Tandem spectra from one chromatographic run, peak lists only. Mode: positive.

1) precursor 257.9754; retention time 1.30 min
178.946: 999
134.955: 460
179.950: 428
196.956: 357
162.972: 233
181.082: 126
256.268: 120
216.992: 118
107.091: 115
135.955: 111
207.175: 109
219.938: 105
173.142: 103
189.157: 103
212.955: 103
148.940: 101
211.932: 99
150.065: 97

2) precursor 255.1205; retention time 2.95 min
255.119: 999
253.109: 63
109.100: 55
179.109: 46
219.202: 45
203.058: 39
88.979: 38
165.088: 38
125.017: 36
137.065: 36
185.046: 35
253.133: 35
236.164: 35
194.082: 34
222.155: 34
111.118: 33
133.065: 33
184.048: 33

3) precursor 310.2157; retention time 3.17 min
310.215: 999
308.161: 264
168.104: 140
183.105: 140
214.143: 116
116.009: 112
165.055: 110
182.139: 108
201.076: 104
159.118: 102
196.109: 102
248.174: 100
181.104: 97
279.100: 97
252.030: 95
236.063: 93
119.071: 89
187.126: 89

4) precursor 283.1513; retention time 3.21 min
283.152: 999
203.105: 895
204.109: 121
101.005: 92
258.080: 46
281.170: 46
260.120: 43
141.056: 38
240.072: 37
162.977: 31
139.115: 29
281.138: 28
181.119: 25
221.114: 24
155.040: 23
271.081: 22
151.080: 21
161.077: 21

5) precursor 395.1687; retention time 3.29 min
395.168: 999
393.212: 166
129.077: 84
112.089: 76
165.103: 75
180.959: 64
183.099: 64
321.053: 62
359.121: 60
155.973: 57
271.007: 57
133.093: 56
179.949: 56
151.002: 55
203.971: 54
172.117: 53
201.077: 53
256.087: 53

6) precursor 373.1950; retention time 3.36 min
373.192: 999
173.080: 315
327.156: 267
155.070: 162
371.187: 125
269.151: 102
328.163: 99
355.183: 99
357.222: 89
227.137: 88
129.052: 82
130.077: 82
162.975: 82
283.124: 82
147.119: 80
185.093: 80
150.065: 78
181.088: 75

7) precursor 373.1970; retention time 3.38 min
373.193: 999
286.153: 405
327.155: 379
191.069: 352
371.183: 246
355.187: 184
173.081: 170
231.100: 169
268.147: 122
229.124: 101
155.070: 89
287.122: 80
151.039: 71
371.150: 71
245.120: 70
269.147: 69
217.117: 67
207.095: 64

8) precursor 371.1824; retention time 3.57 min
371.184: 999
267.134: 939
369.178: 364
325.143: 266
297.145: 255
309.142: 201
206.089: 171
369.293: 154
243.112: 150
192.074: 147
187.074: 138
247.093: 135
354.179: 130
229.118: 124
269.152: 124
179.072: 119
349.654: 114
326.145: 108

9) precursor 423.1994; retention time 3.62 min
423.199: 999
300.309: 70
191.053: 64
157.094: 62
164.919: 62
296.191: 62
151.044: 60
357.151: 55
380.231: 54
299.120: 52
421.193: 52
200.079: 51
297.142: 51
335.090: 50
363.145: 50
377.136: 50
178.978: 48
210.108: 48

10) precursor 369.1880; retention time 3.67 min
369.187: 999
325.142: 497
251.129: 145
367.211: 143
289.191: 121
171.069: 99
147.117: 90
191.068: 89
285.147: 89
156.991: 87
207.099: 87
349.222: 87
132.061: 84
273.107: 84
199.010: 82
190.102: 80
327.201: 80
289.076: 79

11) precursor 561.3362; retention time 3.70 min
303.155: 999
304.161: 289
281.168: 185
559.279: 126
289.079: 115
268.098: 102
229.077: 94
303.105: 94
133.983: 90
123.974: 87
234.110: 85
222.034: 83
245.045: 83
318.092: 83
146.034: 80
257.110: 79
273.150: 76
287.131: 74

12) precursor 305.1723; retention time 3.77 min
204.111: 999
245.114: 475
218.129: 288
229.079: 258
305.168: 255
236.103: 146
303.147: 145
259.128: 144
246.118: 113
207.098: 108
205.117: 102
107.047: 100
285.144: 97
221.111: 85
288.175: 85
130.043: 78
219.096: 77
267.206: 77

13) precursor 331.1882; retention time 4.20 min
244.144: 999
331.186: 500
203.104: 461
285.144: 259
245.149: 233
204.109: 121
228.113: 85
329.158: 83
229.082: 60
313.173: 56
161.103: 54
144.833: 53
179.964: 52
246.145: 52
267.157: 51
289.123: 51
135.116: 50
145.065: 50

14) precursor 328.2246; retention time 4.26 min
328.223: 999
285.146: 842
244.141: 539
203.103: 394
251.095: 168
286.177: 120
232.906: 116
157.101: 112
207.141: 108
177.124: 106
326.223: 106
131.092: 104
268.904: 104
245.161: 102
154.060: 100
276.202: 100
301.255: 100
133.105: 96

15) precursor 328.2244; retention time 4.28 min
328.224: 999
244.144: 691
203.103: 507
285.146: 320
215.103: 129
275.200: 111
311.155: 108
119.090: 103
191.106: 97
177.085: 94
122.010: 79
178.101: 79
131.088: 77
243.146: 77
222.771: 76
121.027: 73
159.122: 73
243.873: 73

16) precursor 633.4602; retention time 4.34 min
328.223: 999
285.144: 124
253.958: 120
323.153: 112
329.166: 108
329.220: 107
311.173: 89
331.189: 89
335.171: 88
303.203: 86
327.205: 81
353.177: 79
273.117: 77
417.228: 77
205.016: 76
231.069: 70
443.338: 70
251.092: 69

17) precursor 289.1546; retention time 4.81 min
289.156: 999
155.106: 644
251.197: 228
233.091: 180
109.100: 140
273.218: 125
169.122: 114
273.181: 111
229.076: 106
159.120: 105
231.214: 104
173.119: 94
139.109: 89
123.085: 86
287.312: 86
193.014: 80
287.083: 80
219.177: 76

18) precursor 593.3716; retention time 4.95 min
309.204: 999
207.098: 539
310.204: 150
208.099: 80
311.213: 52
207.035: 51
307.156: 46
308.180: 45
277.964: 43
169.117: 43
479.262: 42
322.138: 40
203.241: 38
293.174: 38
135.825: 38
480.288: 38
115.016: 36
303.178: 35

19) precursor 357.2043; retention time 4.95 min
270.159: 999
229.122: 601
357.204: 458
271.161: 225
311.161: 160
190.093: 115
230.123: 109
339.190: 107
233.116: 96
149.056: 92
189.084: 90
159.080: 75
287.159: 72
355.186: 70
337.175: 68
269.151: 62
176.080: 59
312.165: 56

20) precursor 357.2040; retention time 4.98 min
270.159: 999
229.117: 988
311.161: 784
357.203: 630
271.159: 390
312.168: 225
269.150: 196
339.163: 175
149.057: 133
201.088: 133
339.194: 131
229.083: 112
287.158: 110
355.179: 103
221.142: 89
159.010: 83
150.065: 82
179.035: 82

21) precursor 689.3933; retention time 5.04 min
357.203: 999
379.184: 328
358.205: 275
271.163: 187
229.120: 181
270.153: 149
312.162: 141
401.166: 141
355.149: 139
339.185: 118
319.991: 111
283.101: 105
304.132: 105
285.137: 97
311.205: 95
251.108: 93
321.139: 93
350.261: 93

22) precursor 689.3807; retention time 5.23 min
357.202: 999
358.204: 291
276.191: 207
271.127: 181
247.127: 157
230.132: 154
363.216: 152
339.189: 149
311.167: 144
179.037: 95
356.223: 95
357.377: 95
686.389: 93
387.734: 91
259.133: 90
150.062: 88
327.180: 88
190.092: 86

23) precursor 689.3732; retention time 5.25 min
357.204: 999
271.129: 280
355.158: 233
358.210: 226
230.128: 178
247.126: 178
339.194: 169
363.207: 169
373.168: 149
189.090: 115
259.125: 106
276.193: 105
340.189: 94
161.037: 75
339.267: 75
241.083: 73
359.219: 73
176.093: 71

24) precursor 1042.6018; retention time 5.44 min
373.168: 999
355.156: 762
195.032: 238
379.186: 217
713.402: 217
235.064: 212
689.371: 191
361.173: 162
371.160: 149
356.160: 148
552.258: 122
179.036: 119
551.284: 108
374.175: 104
391.133: 102
246.050: 101
213.045: 98
380.182: 93

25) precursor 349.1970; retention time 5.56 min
349.197: 999
347.220: 223
291.147: 132
132.094: 110
287.920: 110
347.120: 105
347.162: 103
131.084: 99
163.112: 99
161.143: 97
203.176: 97
122.036: 95
231.178: 95
147.115: 93
170.019: 89
220.049: 89
143.085: 87
145.104: 87

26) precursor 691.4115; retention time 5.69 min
357.203: 999
151.037: 304
358.205: 110
173.018: 72
359.206: 71
611.282: 66
269.122: 65
253.162: 59
381.195: 59
304.090: 57
337.165: 57
357.136: 54
364.234: 54
118.078: 53
201.088: 53
664.221: 51
168.096: 50
230.117: 50

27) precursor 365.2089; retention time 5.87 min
365.208: 999
363.248: 421
363.159: 246
363.200: 205
349.211: 166
144.077: 131
311.208: 126
129.107: 124
141.075: 122
137.095: 120
219.146: 120
271.124: 116
314.246: 116
189.170: 113
290.205: 113
350.209: 111
191.061: 109
237.165: 109

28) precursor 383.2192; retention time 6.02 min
297.146: 999
383.218: 903
216.111: 568
298.148: 313
365.208: 297
257.114: 269
366.208: 227
175.073: 198
245.115: 176
381.199: 175
179.071: 168
258.114: 153
229.119: 145
133.072: 142
299.150: 139
254.115: 127
136.045: 126
215.105: 124

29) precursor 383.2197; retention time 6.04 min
257.116: 999
383.219: 638
216.112: 541
365.209: 237
297.141: 206
258.116: 174
366.186: 162
217.079: 161
245.114: 161
233.114: 159
215.101: 156
213.128: 139
139.038: 135
175.073: 129
173.092: 124
381.202: 123
217.117: 99
366.210: 99

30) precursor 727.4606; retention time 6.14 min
727.461: 999
725.433: 161
371.153: 135
362.296: 126
369.232: 119
357.177: 118
352.263: 111
609.698: 107
635.591: 102
315.163: 97
385.167: 95
395.176: 95
353.122: 93
210.105: 92
239.146: 90
400.288: 90
373.146: 88
225.045: 85

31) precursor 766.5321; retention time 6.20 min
247.212: 999
766.533: 999
220.019: 841
348.196: 789
177.116: 749
195.046: 736
384.223: 723
401.288: 683
417.309: 683
400.288: 670
333.147: 657
279.183: 644
597.275: 631
341.212: 618
385.230: 618
165.085: 605
402.194: 605
413.233: 592

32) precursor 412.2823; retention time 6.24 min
412.280: 999
337.236: 584
338.238: 187
198.089: 161
297.202: 138
326.210: 130
185.080: 120
199.089: 119
279.229: 112
298.181: 108
394.265: 105
312.194: 100
399.190: 97
410.268: 87
263.135: 85
399.285: 85
248.152: 84
369.183: 84

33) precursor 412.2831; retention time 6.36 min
412.282: 999
337.235: 400
338.207: 375
185.080: 182
269.175: 180
394.270: 138
298.178: 115
198.089: 108
286.174: 79
217.069: 74
270.177: 73
339.213: 73
268.165: 71
199.094: 62
395.277: 62
284.163: 57
301.164: 55
212.107: 46

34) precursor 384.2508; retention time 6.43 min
240.098: 999
384.250: 600
185.083: 323
241.100: 219
179.067: 207
296.159: 151
257.143: 123
282.157: 118
180.074: 109
180.988: 98
178.103: 94
219.099: 94
229.154: 91
198.085: 89
247.131: 87
215.105: 86
242.113: 86
190.097: 84

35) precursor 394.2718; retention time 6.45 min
394.272: 999
122.098: 186
307.164: 143
105.070: 139
211.067: 129
275.198: 129
246.181: 123
319.222: 115
357.313: 115
378.280: 112
219.173: 102
229.078: 102
187.142: 99
289.146: 96
296.191: 95
307.191: 95
335.187: 95
341.256: 91

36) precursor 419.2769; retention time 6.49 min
419.274: 999
402.278: 229
416.314: 83
105.075: 75
88.882: 71
277.168: 71
209.105: 70
337.227: 68
284.200: 67
149.101: 66
197.153: 66
221.122: 66
155.065: 64
321.226: 64
166.089: 63
350.267: 63
161.130: 62
224.148: 62

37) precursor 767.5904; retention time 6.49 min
412.282: 999
310.176: 774
413.284: 355
378.296: 320
311.178: 196
394.274: 143
379.302: 135
414.288: 56
312.184: 53
240.135: 47
235.190: 41
375.247: 41
252.191: 38
250.176: 36
395.271: 35
310.128: 33
164.102: 32
413.336: 31

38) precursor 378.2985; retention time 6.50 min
378.297: 999
235.190: 358
151.096: 200
264.194: 185
360.285: 182
192.138: 154
236.195: 135
361.293: 110
250.175: 96
252.191: 84
194.117: 72
164.108: 67
105.071: 62
376.255: 61
376.189: 60
165.114: 59
166.083: 51
220.170: 51

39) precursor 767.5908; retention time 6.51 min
412.282: 999
310.177: 836
378.298: 454
413.285: 226
394.276: 215
311.180: 196
379.302: 157
395.277: 95
164.110: 78
376.257: 75
411.259: 75
312.179: 72
414.242: 71
410.298: 70
192.138: 67
414.287: 66
375.249: 61
405.198: 60

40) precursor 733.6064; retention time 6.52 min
378.297: 999
394.266: 320
379.303: 273
396.273: 164
375.251: 157
192.130: 141
395.279: 135
360.284: 124
179.122: 120
384.251: 115
387.249: 112
376.189: 109
266.982: 89
361.292: 89
513.054: 89
108.039: 87
165.078: 87
234.180: 87

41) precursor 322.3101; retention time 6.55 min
322.309: 999
167.095: 106
170.149: 99
185.095: 97
222.191: 95
277.201: 93
205.075: 92
217.197: 92
130.984: 90
210.186: 90
233.189: 90
237.128: 88
198.182: 86
235.201: 85
125.138: 83
151.110: 83
212.164: 83
182.166: 81

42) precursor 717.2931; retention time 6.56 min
360.287: 999
717.295: 719
378.302: 311
361.288: 235
265.150: 220
283.156: 188
276.193: 180
362.301: 171
406.216: 156
491.339: 155
259.134: 143
379.299: 143
277.198: 114
364.283: 111
393.175: 99
595.286: 96
338.303: 90
535.265: 87

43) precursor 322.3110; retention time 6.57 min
322.310: 999
320.296: 181
233.191: 138
217.197: 92
198.187: 82
281.121: 82
299.128: 82
252.232: 70
155.020: 69
156.143: 66
237.135: 62
251.086: 62
265.073: 61
183.027: 60
192.183: 60
153.091: 58
215.177: 58
133.102: 57

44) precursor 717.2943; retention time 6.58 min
717.297: 999
265.146: 815
360.285: 774
491.344: 662
283.159: 539
378.292: 335
361.293: 228
276.194: 178
363.260: 155
595.303: 136
362.299: 119
657.273: 118
658.269: 109
379.300: 107
266.147: 104
45.931: 94
394.271: 89
364.278: 86

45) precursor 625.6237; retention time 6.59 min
270.314: 999
322.308: 906
338.307: 572
165.129: 366
378.295: 313
323.315: 307
276.192: 304
400.278: 273
271.318: 248
166.129: 139
375.205: 139
339.314: 127
343.166: 121
162.891: 107
376.185: 99
143.087: 96
323.382: 91
156.140: 90

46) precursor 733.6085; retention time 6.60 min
378.296: 999
276.192: 719
379.300: 259
277.196: 175
380.301: 65
360.291: 40
507.310: 34
264.188: 29
376.186: 28
206.150: 22
506.306: 22
262.803: 21
251.186: 20
508.313: 20

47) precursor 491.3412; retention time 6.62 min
265.146: 999
283.158: 963
266.146: 350
491.342: 214
284.159: 205
285.161: 80
302.209: 65
181.057: 64
160.051: 63
267.152: 63
429.278: 63
172.164: 62
193.077: 62
209.194: 62
454.716: 62
382.329: 60
116.105: 59
283.060: 59

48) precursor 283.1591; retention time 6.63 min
265.144: 999
266.154: 735
171.040: 529
133.083: 519
157.123: 509
251.133: 509
167.140: 450
247.240: 441
199.825: 431
280.041: 431
99.114: 421
211.151: 421
217.100: 392
217.188: 382
157.066: 372
183.040: 372
268.307: 372
169.037: 362

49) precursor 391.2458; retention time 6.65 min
391.244: 999
343.158: 215
283.167: 182
388.253: 146
265.142: 117
389.263: 111
191.191: 109
241.089: 109
333.141: 107
165.085: 98
103.986: 94
351.181: 94
167.112: 92
202.105: 90
321.242: 90
308.224: 88
341.253: 88
151.093: 84

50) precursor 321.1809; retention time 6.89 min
321.179: 999
319.156: 116
319.228: 78
183.072: 74
226.223: 74
237.058: 63
159.088: 62
163.112: 59
201.079: 59
185.049: 57
95.086: 55
161.130: 55
193.127: 55
221.116: 55
281.128: 54
147.117: 52
318.909: 52
318.234: 51

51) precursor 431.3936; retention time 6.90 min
311.293: 999
431.390: 399
315.162: 287
312.297: 260
333.172: 125
316.163: 122
206.065: 87
262.125: 85
428.762: 82
135.121: 81
429.307: 78
203.181: 76
123.117: 75
215.113: 73
412.364: 73
136.120: 72
299.240: 72
313.121: 72

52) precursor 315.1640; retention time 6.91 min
315.162: 999
259.204: 144
313.175: 108
221.086: 96
121.104: 80
173.060: 79
303.181: 77
133.033: 76
105.001: 74
163.147: 74
210.116: 74
123.115: 70
145.098: 70
159.062: 68
207.065: 68
270.144: 68
271.159: 68
277.218: 67

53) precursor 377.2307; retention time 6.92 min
377.228: 999
248.161: 519
299.193: 142
249.161: 93
300.201: 93
360.282: 83
222.143: 63
321.179: 60
120.012: 51
179.900: 51
111.084: 50
375.105: 49
201.124: 46
125.019: 46
152.068: 42
193.099: 42
149.005: 41
157.098: 41

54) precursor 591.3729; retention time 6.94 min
315.162: 999
316.165: 284
333.175: 115
317.168: 79
351.186: 57
589.361: 55
506.297: 49
507.316: 42
178.985: 41
332.173: 40
297.882: 36
415.254: 36
248.129: 35
307.106: 35
313.163: 35
333.131: 34
214.113: 33
502.365: 33

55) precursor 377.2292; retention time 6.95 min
377.229: 999
299.198: 407
248.161: 369
222.148: 182
360.290: 166
249.164: 151
265.146: 139
321.179: 137
290.199: 120
375.204: 105
303.212: 100
122.097: 94
149.128: 94
317.219: 91
193.052: 88
283.160: 88
284.169: 84
122.060: 81

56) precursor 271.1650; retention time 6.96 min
271.164: 999
192.184: 88
269.265: 61
191.181: 56
154.134: 51
265.148: 50
158.960: 44
269.140: 44
111.087: 42
228.211: 42
269.207: 40
140.080: 39
193.188: 39
170.076: 39
183.067: 38
127.078: 37
195.077: 37
268.225: 37

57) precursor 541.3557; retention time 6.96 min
315.162: 999
316.165: 302
334.178: 112
539.329: 88
132.999: 86
111.126: 80
213.035: 80
373.001: 76
291.181: 74
300.195: 74
333.173: 74
481.266: 74
389.174: 73
168.039: 71
111.097: 70
239.091: 70
539.259: 70
140.070: 68

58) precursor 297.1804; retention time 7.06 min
297.180: 999
193.199: 127
183.126: 91
98.107: 71
217.159: 68
245.117: 68
149.028: 66
258.255: 66
261.231: 66
281.055: 65
217.025: 63
222.159: 62
231.136: 62
257.254: 62
261.080: 61
153.096: 58
236.988: 58
167.179: 57

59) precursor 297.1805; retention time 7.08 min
297.180: 999
207.205: 72
284.153: 62
272.161: 56
260.065: 54
279.233: 54
191.172: 53
217.192: 53
166.084: 51
245.223: 51
258.159: 51
95.086: 50
263.246: 49
246.222: 48
176.154: 47
183.145: 47
258.245: 47
283.208: 47

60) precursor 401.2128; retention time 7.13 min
401.210: 999
276.193: 368
399.306: 92
291.160: 62
399.243: 54
375.259: 50
230.131: 49
294.183: 43
316.222: 43
184.169: 42
383.196: 41
340.205: 40
304.024: 39
163.112: 38
235.198: 38
365.248: 38
399.273: 38
323.197: 37

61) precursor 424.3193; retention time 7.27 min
424.317: 999
422.306: 316
105.068: 223
122.096: 151
298.182: 135
284.203: 96
404.297: 96
285.203: 95
282.181: 89
421.225: 88
385.184: 77
340.225: 75
106.074: 70
260.160: 70
283.199: 70
175.072: 69
288.920: 69
258.180: 68

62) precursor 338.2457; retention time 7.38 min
338.245: 999
235.131: 132
336.251: 49
295.141: 34
276.139: 32
150.900: 30
240.966: 30
224.757: 29
267.161: 29
228.177: 27
336.337: 26
209.123: 25
225.121: 25
110.034: 24
258.280: 24
319.298: 24
334.082: 24
173.129: 22

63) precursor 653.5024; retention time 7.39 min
338.246: 999
339.250: 316
338.211: 191
337.237: 86
340.253: 72
570.116: 55
350.249: 47
579.320: 45
337.927: 42
338.763: 42
478.015: 41
326.258: 39
563.114: 39
97.063: 36
365.201: 36
235.133: 35
327.202: 35
504.230: 34

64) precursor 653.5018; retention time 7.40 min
338.245: 999
339.247: 357
338.209: 215
339.215: 186
348.203: 140
337.229: 125
347.199: 125
261.965: 92
651.227: 90
565.276: 87
527.152: 84
235.135: 82
343.194: 80
140.068: 77
340.217: 77
518.238: 77
351.185: 72
355.157: 72

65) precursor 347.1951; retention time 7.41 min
347.197: 999
316.253: 122
120.849: 85
327.231: 76
285.171: 69
329.217: 69
228.114: 66
163.111: 63
304.230: 63
221.104: 62
245.096: 60
313.256: 60
232.985: 59
300.206: 57
133.100: 56
142.125: 56
230.894: 56
294.287: 56

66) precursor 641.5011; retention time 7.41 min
341.178: 999
338.243: 539
326.242: 354
639.416: 314
342.181: 228
327.248: 166
339.246: 159
531.332: 153
267.112: 128
293.202: 128
339.209: 126
517.708: 115
337.181: 113
390.341: 113
570.701: 113
257.069: 110
98.970: 104
316.277: 102

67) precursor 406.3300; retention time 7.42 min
406.327: 999
263.220: 236
388.316: 189
292.225: 162
278.210: 134
304.224: 100
239.148: 94
220.164: 91
164.105: 75
264.225: 69
295.207: 61
332.259: 59
389.324: 58
207.157: 54
262.215: 52
293.227: 51
306.239: 49
151.096: 49

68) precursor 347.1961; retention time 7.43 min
347.195: 999
181.055: 41
345.245: 41
281.195: 38
163.122: 37
131.084: 35
97.098: 33
303.227: 32
161.087: 31
328.203: 30
221.110: 29
287.150: 29
119.083: 28
135.081: 28
226.160: 28
201.054: 27
135.116: 26
285.214: 26

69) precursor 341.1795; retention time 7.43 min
341.178: 999
339.247: 191
338.245: 149
165.019: 133
339.172: 123
110.979: 90
128.989: 90
179.044: 89
206.062: 89
203.057: 86
312.924: 84
247.178: 83
311.180: 83
227.164: 78
232.089: 77
151.007: 75
215.101: 75
303.229: 75

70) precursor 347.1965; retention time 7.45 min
347.195: 999
345.241: 65
304.262: 57
304.233: 48
175.177: 42
226.217: 37
217.188: 34
149.127: 33
151.110: 33
267.248: 33
187.156: 31
215.105: 31
308.325: 31
243.214: 31
250.228: 31
327.161: 31
241.129: 29
115.018: 28

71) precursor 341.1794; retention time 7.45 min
341.178: 999
215.100: 81
110.977: 77
267.208: 67
132.104: 66
303.230: 65
123.122: 64
223.061: 62
193.054: 61
179.034: 60
129.070: 57
189.165: 57
291.130: 57
133.099: 56
107.082: 55
247.115: 54
339.253: 54
165.023: 53

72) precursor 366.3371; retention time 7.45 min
366.336: 999
252.230: 175
184.206: 91
254.243: 80
270.241: 76
267.108: 74
268.228: 70
182.188: 67
279.230: 67
250.212: 58
239.057: 49
325.201: 47
95.092: 46
240.194: 46
289.116: 42
187.057: 42
217.033: 42
237.088: 41

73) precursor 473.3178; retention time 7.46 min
341.178: 999
342.180: 281
303.230: 175
175.147: 100
343.179: 89
322.206: 58
217.115: 56
167.073: 52
221.089: 52
267.208: 51
143.084: 49
285.118: 49
163.145: 47
201.166: 47
177.161: 46
244.213: 46
135.121: 45
203.179: 45

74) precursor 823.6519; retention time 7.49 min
440.313: 999
441.317: 473
406.327: 316
304.224: 293
185.082: 203
422.297: 180
407.329: 154
198.089: 95
305.227: 92
269.177: 65
423.306: 63
442.319: 60
298.182: 54
212.102: 52
388.323: 52
218.075: 50
186.088: 45
217.070: 39

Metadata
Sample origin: Cyanobacteria
Instrument: maXis
Preparation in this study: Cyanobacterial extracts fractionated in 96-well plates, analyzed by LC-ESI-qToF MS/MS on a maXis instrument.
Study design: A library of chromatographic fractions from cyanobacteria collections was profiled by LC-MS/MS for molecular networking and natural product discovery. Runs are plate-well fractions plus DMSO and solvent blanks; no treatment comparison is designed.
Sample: method: LC-ESI-qToF MS/MS, maXis
Title: Cyanobacteria
